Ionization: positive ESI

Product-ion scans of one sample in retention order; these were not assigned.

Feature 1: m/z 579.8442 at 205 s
High (> 50 %) | 571.3310, 184.0700, 133.0880, 89.0590
Mid (10–50 %) | 578.3129, 577.8705, 571.8263, 568.8539, 527.2960, 276.1559, 254.1464, 210.1159, 210.0825, 209.0798, 188.1010, 177.1082, 153.0532, 144.0813

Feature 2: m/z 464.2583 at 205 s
High (> 50 %) | 464.2589
Mid (10–50 %) | 461.7526, 461.2602
Low (≤ 10 %) | 462.2544, 461.2156, 453.2652, 429.2149, 409.2236, 239.1333, 202.1165, 191.1315, 188.1039, 177.1129, 173.0932, 166.0876, 144.0759, 133.0844, 89.0581

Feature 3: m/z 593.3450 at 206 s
High (> 50 %) | 177.1106, 133.0847, 89.0585
Mid (10–50 %) | 591.2999, 353.2175, 298.1686, 276.1534, 254.1412, 243.1503, 232.1276, 221.1363, 210.1162, 188.1016, 166.0903, 144.0760, 131.0675, 102.0665, 87.0452

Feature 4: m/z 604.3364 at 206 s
High (> 50 %) | 604.3371
Mid (10–50 %) | 602.3626, 601.8546, 593.8470, 593.3392, 133.0846
Low (≤ 10 %) | 601.3264, 552.3137, 335.1804, 254.1442, 232.1274, 210.1188, 183.0658, 177.1110, 166.0890, 144.0783, 134.0952, 89.0608

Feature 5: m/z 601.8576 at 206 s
High (> 50 %) | 593.8486, 593.3519, 221.1385, 210.1149, 144.0778, 133.0850, 89.0594
Mid (10–50 %) | 600.2750, 599.8879, 599.3769, 599.3039, 590.8650, 582.8651, 265.1660, 188.0994, 177.1161, 166.0928, 117.0895

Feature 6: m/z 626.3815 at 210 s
High (> 50 %) | 623.0305
Mid (10–50 %) | 624.0360, 622.0284, 541.0106, 177.1126, 133.0839
Low (≤ 10 %) | 540.0023, 478.9998, 331.9498, 289.9388, 287.9471, 269.9380, 247.9320, 229.9204, 199.1256, 184.0738, 124.0817, 89.0605

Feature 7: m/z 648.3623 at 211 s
High (> 50 %) | 648.3612
Mid (10–50 %) | 646.3881, 645.8869, 645.3600, 637.3733, 177.1128, 133.0847
Low (≤ 10 %) | 468.1680, 405.1970, 363.1802, 252.1784, 188.1013, 184.0759, 166.0947, 161.0954, 144.0900, 144.0782, 89.0592

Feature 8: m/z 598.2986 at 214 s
High (> 50 %) | 598.2983, 184.0723
Mid (10–50 %) | 595.3613
Low (≤ 10 %) | 596.3643, 595.2500, 577.3288, 298.1634, 221.1403, 193.0846, 188.1017, 185.0773, 166.0571, 133.0833, 125.0025, 89.0610

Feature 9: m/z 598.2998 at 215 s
High (> 50 %) | 598.2993, 184.0728
Mid (10–50 %) | 595.3621
Low (≤ 10 %) | 596.3533, 596.3354, 272.1490, 256.1582, 208.1402, 185.0765, 181.0529, 177.1064, 125.0007, 89.0601, 87.0429

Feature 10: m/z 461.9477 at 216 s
High (> 50 %) | 133.0858
Mid (10–50 %) | 459.2636, 265.1642, 221.1413, 210.1227, 199.1272, 183.0984, 177.1128, 168.1086, 167.0719, 155.1000, 146.0929, 131.0687, 124.0806, 102.0671, 89.0611, 87.0427, 80.0548

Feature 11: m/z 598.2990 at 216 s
High (> 50 %) | 598.2983, 184.0746
Mid (10–50 %) | 596.3524, 595.3492
Low (≤ 10 %) | 595.3006, 441.1841, 437.2387, 433.2402, 349.1588, 283.0845, 211.0913, 210.1199, 185.0779, 179.0819, 169.0479, 165.0881, 133.0261, 86.1005

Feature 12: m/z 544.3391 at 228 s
High (> 50 %) | 541.3027, 177.1161, 133.0839, 89.0588
Mid (10–50 %) | 542.3008, 542.2668, 541.8086, 507.3630, 433.2419, 267.1546, 239.1285, 213.1415, 191.1217, 188.1004, 175.1391, 157.0909, 155.0997, 103.0748

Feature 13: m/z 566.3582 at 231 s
High (> 50 %) | 564.3505, 563.3474, 563.3165, 177.1108, 133.0866, 89.0595
Mid (10–50 %) | 563.2732, 365.2032, 309.1890, 267.1585, 257.1628, 221.1228, 199.1261, 175.1140, 167.0755, 147.1045, 90.0658, 80.0523

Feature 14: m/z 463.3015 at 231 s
High (> 50 %) | 461.2509, 461.2156, 251.1205, 177.1113, 133.0844
Mid (10–50 %) | 445.2584, 443.2191, 429.2645, 415.1572, 305.2194, 265.1452, 265.1135, 263.1590, 245.1398, 176.1191, 166.0886, 155.1018, 89.0599

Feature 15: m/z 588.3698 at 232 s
High (> 50 %) | 586.0481, 133.0843
Mid (10–50 %) | 586.3584, 585.8348, 585.3032, 571.3738, 558.0181, 517.2536, 479.2434, 349.1917, 312.1916, 209.1240, 177.1127, 168.1099, 123.0765, 109.0654, 89.0593, 87.0422

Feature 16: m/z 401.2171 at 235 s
High (> 50 %) | 401.2185
Mid (10–50 %) | 383.2010, 177.1242, 171.0983, 111.0807
Low (≤ 10 %) | 399.2141, 383.2279, 367.2485, 284.1490, 281.1083, 236.1054, 227.1271, 211.1359, 181.0869, 175.0976, 141.0917, 97.1009, 83.0840

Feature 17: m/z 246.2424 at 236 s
High (> 50 %) | 246.2406
Mid (10–50 %) | 189.1072, 167.0262
Low (≤ 10 %) | 235.1280, 227.1862, 223.1060, 222.0594, 209.0389, 202.2141, 202.0795, 195.0664, 143.9739, 124.1106, 106.0832, 96.0914

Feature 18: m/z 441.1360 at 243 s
High (> 50 %) | 423.1284, 156.0106
Mid (10–50 %) | 441.1317, 439.2712, 425.2188, 424.1277, 423.2767, 347.1879, 288.0196, 287.0153, 286.0270, 285.0237, 245.0710, 209.0491, 199.1292, 139.1072, 109.0728, 107.0866

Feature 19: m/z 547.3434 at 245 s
High (> 50 %) | 545.3021, 177.1144, 133.0852, 89.0586
Mid (10–50 %) | 545.2410, 544.3015, 531.2922, 293.1734, 232.1241, 196.0875, 194.0902, 166.0925, 155.0992, 151.1152, 124.0798, 102.0681, 99.0800, 80.0587

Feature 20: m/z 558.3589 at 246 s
High (> 50 %) | 555.3220, 257.1637, 253.1768, 195.0327, 188.1054, 133.0854, 119.0870, 89.0590
Mid (10–50 %) | 556.3572, 556.3063, 443.2769, 340.0421, 298.1630, 293.1847, 229.1080, 125.0989, 102.0683, 99.0816

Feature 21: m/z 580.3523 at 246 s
High (> 50 %) | 578.3397, 577.3352
Mid (10–50 %) | 578.2764, 577.8375, 577.2878, 477.2736, 410.1948, 393.1923, 336.2087, 309.1722, 307.1866, 263.1795, 247.0964, 224.1279, 221.1385, 199.1444, 177.1045, 117.0952

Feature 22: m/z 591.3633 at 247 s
High (> 50 %) | 589.3215, 588.3342, 188.1009, 173.1225, 151.0840, 133.0858, 125.0951, 103.0772, 89.0600
Mid (10–50 %) | 575.3516, 371.2160, 309.1668, 273.1934, 253.1558, 232.1371, 211.0944, 191.1241, 177.1146

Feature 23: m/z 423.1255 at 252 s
High (> 50 %) | 285.0205, 156.0112
Mid (10–50 %) | 423.1266, 421.2540, 421.2169, 420.2429, 373.1648, 321.1589, 287.0093, 286.0273, 223.1229, 193.1073, 144.0497, 140.1169, 139.1110, 133.0883, 93.0693, 83.0471

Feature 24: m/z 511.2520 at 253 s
High (> 50 %) | 511.2557
Mid (10–50 %) | 509.3163, 509.2706, 509.1848, 508.3106, 508.2578, 495.2456, 491.3021, 385.2084, 133.0870
Low (≤ 10 %) | 457.2921, 351.2157, 275.1642, 241.1133, 155.1038, 131.0897, 125.0926, 89.0584

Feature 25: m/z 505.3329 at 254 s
High (> 50 %) | 505.3302
Mid (10–50 %) | 503.2819, 195.1046
Low (≤ 10 %) | 503.2283, 467.3268, 453.3141, 360.1790, 263.1292, 245.1382, 241.1501, 233.1522, 214.1685, 155.1032, 135.0794, 133.0832, 124.0799, 89.0585, 75.0450

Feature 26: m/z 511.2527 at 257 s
High (> 50 %) | 511.2511
Mid (10–50 %) | 509.3033, 509.2691, 508.9512, 508.2925, 249.1516, 207.1355, 177.1132, 133.0835, 133.0654, 87.0453
Low (≤ 10 %) | 493.2756, 491.2683, 479.2935, 368.7426, 267.1176, 149.0939, 117.0925

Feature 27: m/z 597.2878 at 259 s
High (> 50 %) | 597.2884, 595.3447, 594.3403
Mid (10–50 %) | 436.2991, 431.2379, 410.1947, 409.2112, 379.2054, 243.1514, 241.1344, 240.8012, 217.0988, 191.0689, 189.0833, 187.0930, 184.0683, 89.0616, 87.0425

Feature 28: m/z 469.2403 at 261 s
High (> 50 %) | 469.2423
Mid (10–50 %) | 467.2429
Low (≤ 10 %) | 466.2487, 451.6782, 451.2650, 433.2883, 318.1876, 267.1188, 259.1731, 243.1277, 207.1322, 189.1146, 185.0811, 183.0616, 165.0877, 133.0798, 123.0356, 99.0424

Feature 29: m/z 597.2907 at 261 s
High (> 50 %) | 597.2994, 595.3475, 594.3505
Mid (10–50 %) | 595.3078, 595.2595, 579.3268, 437.2172, 363.2116, 351.1534, 336.1937, 311.1496, 267.1475, 259.1511, 245.1402, 225.0697, 133.0986, 125.0977, 125.0541

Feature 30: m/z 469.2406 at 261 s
High (> 50 %) | 469.2409
Mid (10–50 %) | 467.2555, 467.2264, 466.2749, 177.1121, 125.0976
Low (≤ 10 %) | 466.2472, 460.2219, 453.2838, 391.2793, 293.1760, 225.1091, 191.1126, 183.0988, 155.1038, 123.0405, 87.0420, 81.0774
